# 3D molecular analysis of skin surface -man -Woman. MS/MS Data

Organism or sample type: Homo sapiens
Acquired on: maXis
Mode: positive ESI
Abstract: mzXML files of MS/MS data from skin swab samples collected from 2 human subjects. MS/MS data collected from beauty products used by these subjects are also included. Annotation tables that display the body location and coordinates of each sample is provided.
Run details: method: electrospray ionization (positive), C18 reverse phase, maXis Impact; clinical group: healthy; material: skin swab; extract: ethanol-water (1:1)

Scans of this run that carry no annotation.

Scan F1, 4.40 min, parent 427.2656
425.2395:100
303.0751:58
373.1420:56
424.1981:55
417.6605:54
117.0328:47
339.8370:47
134.0312:46
407.2471:46
335.2188:45
195.0930:43
183.0635:42
194.1601:42
257.0423:41
135.0793:40
139.9643:40
159.1167:39
317.0757:39
371.1876:38
376.8382:38
411.3512:37
196.0701:36
233.1074:36
325.1504:36
382.2862:36
422.1386:36
378.0369:35
411.2625:35

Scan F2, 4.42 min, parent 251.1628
251.1608:100
249.1552:11
198.2556:9
245.7830:9
230.1179:9
195.1015:9
249.1143:7
206.0858:6
207.9300:6
101.0646:5
249.2242:4

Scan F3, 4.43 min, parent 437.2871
435.2375:100
435.2742:56
211.1279:33
417.3069:32
175.1082:31
179.1024:31
247.1391:30
295.1411:29
335.0914:29
435.3095:29
435.1956:28
342.2484:27
421.2690:25
222.0707:25
326.1239:25
286.0485:24
307.1952:24
341.1337:24
340.3107:22
251.1606:22
309.1712:22
434.2521:22
179.0065:21
279.1461:21
330.1149:21
396.0399:21
265.1370:20
282.0934:20

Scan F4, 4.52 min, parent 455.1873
455.1878:100
453.2094:20
261.1037:7
453.2754:6
309.9293:6
143.9746:6
171.0939:5
133.0997:5
179.1111:5
147.0718:5
345.6815:5
453.2498:5
227.0576:4
415.0900:4
336.2000:4
205.0158:4
273.2189:4
231.0549:4
246.0765:4
416.2262:4
171.0340:4
272.1146:4
231.1275:4
331.1139:4
447.7388:4
388.3775:3
219.1412:3
269.0567:3

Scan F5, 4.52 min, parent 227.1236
227.1236:100
109.0978:39
225.1440:38
180.0787:34
209.1603:34
161.9032:31
169.0460:30
153.0474:29
208.1396:29
111.1152:27
183.1660:27
198.1800:26

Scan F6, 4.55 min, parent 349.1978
349.1971:100
222.0974:18
214.0939:15
181.1138:13
293.1730:13
262.0865:13
186.1139:11
195.1127:11
233.1106:11
105.0326:11
307.2092:11
271.1403:11
278.2191:11
208.1224:10
331.1935:10
315.1191:9
331.1392:9
250.1049:9
288.1664:9
347.1878:9
283.0437:8
75.0017:7
314.8012:7
339.3458:6
212.0110:5
333.2069:5
134.8274:3

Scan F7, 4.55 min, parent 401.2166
401.2119:100
151.0374:30
285.9778:26
216.0818:25
245.1470:25
258.1030:25
359.1619:25
209.0509:24
227.1385:24
387.2583:24
363.2425:24
376.1665:23
384.2465:22
165.0843:22
213.0410:22
366.2387:22
107.0864:20
399.2304:20
188.8473:20
383.1860:20
217.1422:19
399.2032:19
215.1290:18
349.1947:18
285.0664:18
101.0246:17
171.0965:17
271.1895:17

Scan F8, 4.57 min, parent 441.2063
441.2069:100
421.2932:22
409.1347:19
287.1000:19
412.2769:18
420.6970:17
135.0449:17
211.0906:17
254.0456:16
375.2178:16
240.1093:16
439.1597:16
121.0985:15
121.0634:14
231.1307:14
365.0782:14
439.2628:14
136.0947:14
403.1222:14
421.1748:14
421.2646:14
439.2264:13
261.1145:13
297.1314:13
323.2158:13
267.1504:12
438.2675:12
263.1253:12

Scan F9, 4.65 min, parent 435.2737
435.2746:100
433.2116:72
417.2551:60
383.1468:38
433.2465:31
123.0864:28
323.1867:28
417.2263:28
398.2928:28
129.8952:26
350.1957:26
231.1334:25
279.1559:25
321.1183:25
415.2722:25
293.2123:25
233.1469:24
417.1320:24
433.3184:24
364.1769:23
134.0335:22
239.0892:22
321.1967:22
433.1825:22
312.2249:21
141.0733:21
142.0750:20
158.9611:20

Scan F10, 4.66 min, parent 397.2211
245.1180:100
395.2705:59
175.0386:52
359.2484:48
223.1069:47
243.2123:42
160.1226:40
232.0875:39
395.2372:38
363.1901:36
395.3668:33
107.0864:32
334.2065:31
149.1014:30
376.1200:30
194.1296:29
217.9611:29
278.1526:27
395.2002:27
163.0294:26
382.2578:26
379.2453:25
146.0693:25
280.1512:24
340.1564:23
237.1758:22
277.1444:22
343.2174:22

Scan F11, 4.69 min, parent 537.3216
535.3232:100
534.2886:50
483.3148:45
281.1814:40
165.0969:40
137.0574:37
457.2644:37
392.2542:36
349.2167:35
284.0153:34
528.2719:33
415.1302:33
103.0511:32
287.1164:32
330.0786:32
367.2103:31
207.1328:30
229.7646:30
251.1602:29
500.2321:29
279.1459:28
281.1346:28
345.1743:28
416.1446:28
521.2959:28
219.1999:28
251.8231:28
291.1539:28

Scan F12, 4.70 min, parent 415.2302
415.2311:100
227.1302:26
397.2127:20
226.1046:12
138.0331:11
171.0989:11
239.1291:11
147.0450:10
381.2399:10
149.0915:10
191.0690:10
397.6572:10
107.0863:9
185.1618:9
413.2701:9
160.0796:9
170.9427:9
202.0624:9
169.1182:8
331.9506:8
139.0733:8
198.1882:8
267.8139:8
255.1725:8
281.1779:8
413.2071:8
381.2827:7
398.2210:7

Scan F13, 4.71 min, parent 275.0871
275.0886:100
78.9955:26
237.1909:25
236.0856:24
273.1220:23
185.0048:23
214.0762:23
209.0564:22
121.1004:19
203.1446:19
239.0891:15
217.1243:14
206.1085:13
229.9908:12
233.0404:9

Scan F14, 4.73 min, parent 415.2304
415.2301:100
398.2093:12
413.1212:11
147.1199:11
399.2147:11
171.1003:10
143.1112:10
259.7329:10
126.9787:10
125.0918:10
304.1259:9
318.9960:9
251.1287:9
324.7234:9
381.6599:9
407.2159:9
413.2159:9
251.8641:8
218.0316:8
233.1073:8
397.2230:8
171.0495:8
227.1294:8
295.1888:8
395.1806:8
192.0277:8
249.1110:8
211.1278:8

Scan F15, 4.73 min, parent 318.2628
318.2618:100
243.0291:37
302.2164:36
207.0984:35
301.2068:32
199.1675:30
275.9329:28
143.9959:26
201.0819:26
261.1140:25
200.1714:25
283.7169:23
299.2033:23
219.1468:23
263.1668:21
135.1140:19
301.1723:19
139.8607:19
300.8788:17
291.1742:16
142.0038:13
230.9336:11
277.2039:9
301.8739:7
131.9631:4

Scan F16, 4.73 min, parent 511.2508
511.2483:100
101.9991:44
457.3069:37
299.0966:36
232.0874:33
274.1043:33
477.1945:31
175.0712:30
280.8210:30
386.1172:29
509.3044:28
123.0377:27
194.1295:27
111.1088:25
339.0889:25
172.0740:24
260.1565:24
303.1894:24
365.1194:24
209.1543:23
225.1151:23
227.0694:23
233.1529:23
261.1044:23
273.1068:23
475.2928:23
249.1361:22
283.1573:22

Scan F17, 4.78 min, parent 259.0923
259.0955:100
145.0226:58
221.0075:55
133.1021:52
189.0554:52
205.0189:52
169.1186:50
236.0954:45
120.9890:37
257.2439:31
96.9947:23

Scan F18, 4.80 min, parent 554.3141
552.3460:100
133.0998:52
552.4783:45
552.3120:43
184.0697:43
139.1182:41
209.0827:41
119.0831:40
375.0675:40
142.9543:39
364.2496:39
351.4265:39
217.0749:38
165.0895:36
446.1696:36
287.1236:35
347.8166:35
451.3684:35
289.1237:34
551.3040:34
309.1277:32
335.2193:32
545.4971:32
290.2076:31
463.2174:31
467.2528:31
517.2150:31
552.3983:31

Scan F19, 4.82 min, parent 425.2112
425.2146:100
423.1937:64
101.9390:39
322.6792:39
233.0105:37
315.1194:36
109.0999:36
121.0963:36
201.1246:36
240.1340:36
206.0803:35
293.2195:34
293.0389:33
309.1696:33
335.1428:33
219.1413:32
230.0185:31
275.1272:30
423.2299:30
216.1463:29
338.1153:28
357.0943:28
221.1553:27
217.0485:26
219.1649:24
239.8195:24
365.2037:24
307.1850:23

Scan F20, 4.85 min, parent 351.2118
351.2126:100
251.1227:21
320.0353:21
308.9106:19
327.1565:17
135.0518:16
121.1050:16
267.1243:16
305.2137:16
329.3201:16
335.9156:16
336.1783:16
163.0398:16
178.9747:15
192.1135:15
268.9948:14
280.1548:14
330.2237:14
273.9399:13
247.2770:13
326.2356:13
107.0968:12
241.1497:12
136.9830:12
172.1082:12
307.9808:12
279.0665:11
308.2673:11

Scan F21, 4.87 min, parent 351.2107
351.2134:100
349.1946:62
293.1818:31
265.0852:28
290.1566:28
334.1995:28
333.2032:27
311.1639:26
81.1022:25
305.2101:25
195.8724:24
335.2191:23
307.1765:22
203.0343:21
333.2287:21
156.9426:21
209.0768:20
238.1486:19
274.1870:18
228.9178:18
252.1298:16
332.2847:14
219.1087:11

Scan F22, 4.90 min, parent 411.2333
411.2328:100
173.0992:26
179.0332:24
381.7069:24
143.1066:23
394.2478:23
142.9471:22
395.2443:21
393.1499:21
285.0967:20
409.2576:20
240.1677:20
327.1383:20
341.2330:19
375.2020:19
390.2310:19
409.2068:19
311.2271:18
341.1668:18
387.1233:18
378.3971:18
312.0703:17
281.1683:17
382.1853:17
187.0301:16
323.2226:16
207.1301:15
293.9354:12

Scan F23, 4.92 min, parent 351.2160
351.2139:100
194.2462:20
349.1889:19
252.1076:17
342.1896:16
208.1827:16
310.1150:15
132.9895:14
206.1173:14
340.2484:14
159.0842:13
167.1004:13
210.0910:13
330.3175:13
278.2124:12
285.1471:12
297.1414:12
295.2950:11
113.0919:8
155.1821:6
297.0213:6

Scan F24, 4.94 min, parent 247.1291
247.1293:100
218.1024:22
245.1242:19
135.0530:18
102.0616:17
238.9172:17
160.9928:17
153.9697:16
147.1177:15
245.0941:14
227.0817:12
136.0551:10
205.0558:9
225.9883:5

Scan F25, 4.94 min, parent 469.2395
469.2464:100
467.2492:36
202.0741:22
283.1544:21
250.1774:21
314.2543:21
350.3675:21
337.0986:20
370.1841:20
131.0207:19
237.1638:18
384.1180:17
416.2061:17
241.1096:16
407.1763:16
435.3223:16
307.1187:16
434.2931:16
292.1877:15
435.2684:15
427.7561:14
247.0893:13
414.1257:13
288.1599:13
461.5268:12
466.3496:12
431.2291:12
269.1548:11

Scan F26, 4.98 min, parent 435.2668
435.2683:100
433.2532:36
433.2183:25
281.0882:24
133.1020:23
361.2054:22
317.1930:18
169.0848:17
253.1136:17
409.9077:17
245.1292:17
156.0313:16
227.1236:16
393.2447:16
135.1095:16
343.0959:15
399.2549:15
181.0094:14
267.2153:14
265.1371:14
433.1322:14
321.1470:13
415.2116:13
230.1209:13
412.0058:13
232.1331:13
351.2209:12
373.1808:12

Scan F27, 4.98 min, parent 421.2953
419.2402:100
421.2929:83
419.2856:71
98.0383:54
133.0469:50
195.0710:47
314.2083:47
419.1720:41
277.1445:39
263.1186:38
311.1885:38
232.1089:38
360.2566:34
366.2159:34
213.1195:33
263.1574:33
342.1086:33
380.9918:33
396.1193:31
212.0718:30
224.1131:29
301.1657:29
418.3557:29
293.1682:29
267.1957:27
405.2586:27
379.1642:26
267.2445:24

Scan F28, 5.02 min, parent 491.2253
489.3132:100
448.9524:50
138.1384:48
397.2688:48
92.8931:46
226.0479:45
359.1240:45
261.1174:43
235.0076:43
455.1985:43
376.1779:41
375.2405:40
202.1786:38
189.0798:37
123.1615:36
305.1926:35
350.0468:34
377.0702:34
446.9009:34
97.0612:33
473.2733:33
487.0635:33
249.0923:32
489.2535:31
179.1051:30
337.1275:30
293.1374:29
453.3278:29

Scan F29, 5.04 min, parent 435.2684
435.2728:100
433.2653:79
205.1243:65
365.2722:59
429.2600:54
216.8609:52
433.2187:52
251.1197:49
169.9894:48
177.0549:48
311.1466:47
317.2075:47
301.0865:46
415.2242:46
399.2473:45
433.3132:45
103.0210:44
293.1889:44
383.1162:41
363.2323:40
272.1575:39
309.1522:39
357.3502:39
378.2388:39
433.2341:39
216.1434:38
341.2260:38
362.0763:38

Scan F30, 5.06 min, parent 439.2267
439.2307:100
283.1747:28
182.0769:24
161.1293:23
289.0933:23
245.0382:21
304.3626:21
321.2509:21
420.2972:21
330.3976:20
199.1144:20
226.1141:18
382.2209:18
227.1269:17
373.1659:17
399.1799:17
437.2143:17
307.9392:17
143.0901:17
402.2757:16
205.0645:16
261.1147:16
363.1339:15
437.2473:14
436.2908:14
303.0862:13
437.1518:13
311.9020:13

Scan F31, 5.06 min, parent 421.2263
419.2724:100
419.2268:71
210.9953:62
411.1826:59
335.2086:53
162.9942:52
345.1714:52
283.1613:50
418.3401:49
317.1792:47
402.0242:45
409.6786:45
419.1514:45
171.0811:44
236.0771:44
313.1547:44
385.2659:42
389.2296:42
303.1520:41
382.1119:41
403.1863:41
139.1112:39
231.1489:38
351.2065:38
133.0953:37
350.8932:37
405.2472:36
244.1044:35

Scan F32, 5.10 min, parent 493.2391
115.9588:100
175.0714:90
317.1718:85
424.6700:85
491.2721:82
491.2280:80
295.1891:79
307.1953:77
183.1068:69
239.1294:69
128.0577:66
308.2498:64
483.7093:64
314.2154:62
393.2250:62
239.1694:61
490.2932:59
455.3007:57
181.0897:56
251.1258:54
253.2118:54
442.7328:54
456.2397:54
461.3214:54
461.1974:52
361.1374:51
375.2291:51
443.6546:49

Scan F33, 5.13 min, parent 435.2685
435.2740:100
433.2624:47
383.4118:36
335.1779:33
263.1217:32
163.9966:29
185.1376:29
227.1264:28
417.2905:28
332.1503:27
375.2018:27
325.1576:26
337.1493:26
397.2647:26
123.0422:25
417.2092:25
109.0623:23
140.0538:22
433.3066:22
416.2747:21
357.1465:20
415.2661:20
349.1350:19
317.1857:18
418.3238:18
433.2268:18
321.8784:17
313.1329:16

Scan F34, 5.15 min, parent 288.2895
288.2901:100
273.1896:19
263.0250:10
167.8551:10
176.9223:8
245.0753:8
188.0768:8
267.1990:8
106.0837:8
193.1382:8
286.3179:7
191.0940:7
254.2378:7
272.2539:7
158.1141:7
251.0469:6
192.1851:6
235.2091:6
273.2485:5
286.1563:5
106.9155:5
286.2068:4
272.9492:2

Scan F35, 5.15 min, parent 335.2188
335.2196:100
294.1538:17
317.2001:16
167.0412:16
317.2816:16
333.1979:15
156.8702:15
171.0835:14
151.1426:14
301.2313:14
263.1315:13
159.0440:13
277.1752:12
333.1270:11
138.1338:11
333.1604:11
232.9769:11
89.1224:10
316.2862:10
163.8616:9
313.1965:9
206.9067:9
277.1664:9
157.0672:8
261.2205:8
333.3740:8
320.1989:8
277.0816:4

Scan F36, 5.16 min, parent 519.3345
517.3125:100
348.1615:68
143.0970:55
517.2763:55
347.2152:51
431.3240:49
516.3096:49
483.2365:48
219.0704:47
159.0992:45
203.1137:45
473.2691:45
147.1201:44
258.1670:44
381.1783:44
442.9882:44
338.2651:42
149.0577:40
339.1992:40
486.2777:40
499.2848:40
517.2469:40
229.0684:37
477.7611:37
481.3613:37
270.0828:36
366.1930:36
352.2624:35

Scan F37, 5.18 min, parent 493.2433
493.2379:100
209.0712:21
311.2325:21
475.1375:21
397.6779:21
417.2544:20
145.0561:19
197.0945:19
237.0688:19
234.7302:18
153.0844:17
305.1859:16
307.2094:16
483.2937:16
195.0016:16
449.3325:16
225.1065:15
268.1794:15
331.1576:15
383.1746:15
477.2657:15
491.2916:15
276.9857:14
378.1768:14
349.2061:14
419.1756:13
193.1605:13
477.3048:13

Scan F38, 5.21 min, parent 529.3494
123.0822:100
226.1739:60
241.0757:56
135.0819:51
529.3449:51
281.2487:48
316.2830:46
288.7313:44
473.2133:44
498.7829:44
231.0672:42
397.2415:41
105.0715:39
133.0815:39
373.1754:39
509.3150:39
237.1455:38
388.1935:38
270.1060:37
337.1207:37
284.1971:36
367.2491:36
515.2976:36
526.2437:35
167.9971:34
339.1996:34
355.1901:33
433.2445:33

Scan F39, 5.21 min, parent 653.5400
338.2650:100
299.2831:43
651.4312:34
262.1190:31
563.2671:30
172.1370:27
626.3987:27
339.2684:26
340.2744:25
484.7170:25
319.8539:25
392.1722:25
384.1532:24
651.3520:24
450.2275:23
223.0152:22
627.8292:22
335.0663:22
457.2270:22
466.2467:22
365.1391:21
397.2177:21
525.0162:21
449.2314:20
316.2956:19
337.1010:19
433.0830:19
515.3337:18

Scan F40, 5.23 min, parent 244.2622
244.2613:100
185.7938:23
146.1802:21
226.0453:17
188.8694:16
105.0715:16
187.0493:11
201.8706:9
202.0177:9
93.9706:8
201.1247:5

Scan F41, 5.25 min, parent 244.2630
244.2623:100
189.1567:25
171.1357:20
226.9109:19
137.0949:19
149.0822:18
229.0807:17
135.0495:16
205.0217:14

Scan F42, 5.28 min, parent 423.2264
423.2289:100
282.0836:35
389.7085:35
108.0939:33
243.1164:31
420.2316:27
127.1112:27
357.1732:27
157.0923:26
131.0845:25
380.1921:25
123.0777:24
371.2150:24
295.1550:24
300.1512:24
329.2298:24
109.1020:23
389.2607:22
177.1236:22
331.2372:22
403.0941:22
317.3527:20
155.1054:19
203.0287:19
420.2724:19
390.2391:19
187.1064:18
405.6717:18

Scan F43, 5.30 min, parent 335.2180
335.2194:100
333.1992:33
316.2683:17
311.7820:16
121.9364:14
153.0867:13
302.1508:13
288.2305:12
204.0877:12
213.0845:12
261.1046:12
314.1658:12
317.2070:12
250.1016:12
333.1631:12
292.0819:11
316.2931:11
132.0569:11
223.0505:10
301.0965:10
123.1107:10
205.0870:10
310.1604:10
97.9574:9
223.1278:9
304.8693:9
320.3733:8
280.2578:8

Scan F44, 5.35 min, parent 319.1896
319.1904:100
207.1072:40
277.9038:38
153.0474:34
209.1027:34
317.1895:34
138.1315:30
146.0934:30
315.1262:30
299.2741:28
255.2492:27
317.2249:25
123.0401:21

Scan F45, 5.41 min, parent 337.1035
337.1048:100
335.2195:76
330.7740:32
171.0265:27
211.0878:25
163.0755:23
105.0327:22
109.0626:22
184.1751:22
243.8837:19
290.8863:19
303.0342:18
255.7713:18
319.1958:18
186.0463:17
267.1603:15
314.2581:13
251.0946:10
295.1929:8
276.7971:6
307.1154:6

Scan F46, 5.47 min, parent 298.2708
280.2616:100
279.2592:60
257.2415:57
281.2777:43
223.0804:38
240.2387:38
211.9878:37
276.1349:37
275.1766:35
237.0380:34
284.1297:34
275.2492:33
109.0687:33
232.0543:33
136.0806:32
280.0447:32
280.3046:31
163.1134:30
243.1566:30
168.0770:29
173.1280:29
233.2306:29
183.0933:28
263.1477:28
237.2189:28
261.2173:28
219.2620:27
289.9769:27

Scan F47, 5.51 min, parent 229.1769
112.0110:100
209.1654:97
191.1797:88
193.1607:81
183.1502:79
109.0979:69
227.1720:69
116.9513:66
191.0173:66
171.0578:60
227.1270:57
229.1763:53
212.1070:52
190.0887:50
212.1795:45
168.9247:43
137.0158:26

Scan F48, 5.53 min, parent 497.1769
497.1790:100
395.1062:26
388.6799:23
476.3357:23
355.1937:22
362.2240:22
462.2926:22
490.3024:22
195.0989:21
482.2180:20
212.1329:19
437.2431:19
481.2613:19
111.0083:19
213.1661:19
384.1922:19
433.1160:18
253.1518:18
213.0383:17
399.1717:17
495.2962:17
279.2361:16
317.1684:16
342.8456:16
477.2734:16
479.3028:16
365.2759:15
281.1819:14

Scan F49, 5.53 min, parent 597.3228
597.3272:100
595.3383:41
397.2097:32
212.9541:19
571.9540:18
115.9139:15
413.2109:15
448.1477:14
573.3066:14
479.1852:14
212.0923:13
286.2811:13
285.1003:13
458.2233:13
335.2157:12
455.0292:12
579.3844:12
228.2620:12
583.3245:11
157.1073:11
199.1593:11
227.1288:11
340.1422:11
371.0195:11
494.5247:11
584.0602:11
125.0908:11
471.5520:11

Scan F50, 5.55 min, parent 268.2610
268.2599:100
255.1443:23
121.1037:21
266.1298:18
197.1503:17
229.1408:16
123.0269:15
251.2363:15
239.1357:14
177.1130:14
233.1533:13
250.2501:13
221.1168:13
231.1760:11
238.2532:11
172.0612:11
191.7881:7
220.0113:6

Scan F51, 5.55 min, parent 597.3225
597.3196:100
175.0872:17
595.3466:14
277.1016:14
329.6994:13
408.2292:12
149.0213:12
311.1430:11
418.3365:11
591.7330:11
432.2630:11
269.1090:10
217.0807:10
397.2215:10
308.2568:9
395.2089:9
456.0358:9
470.2475:9
590.7748:9
594.3236:9
290.1600:9
296.2605:9
529.3481:9
573.3160:9
150.0582:8
383.1589:8
127.0103:8
291.1678:8
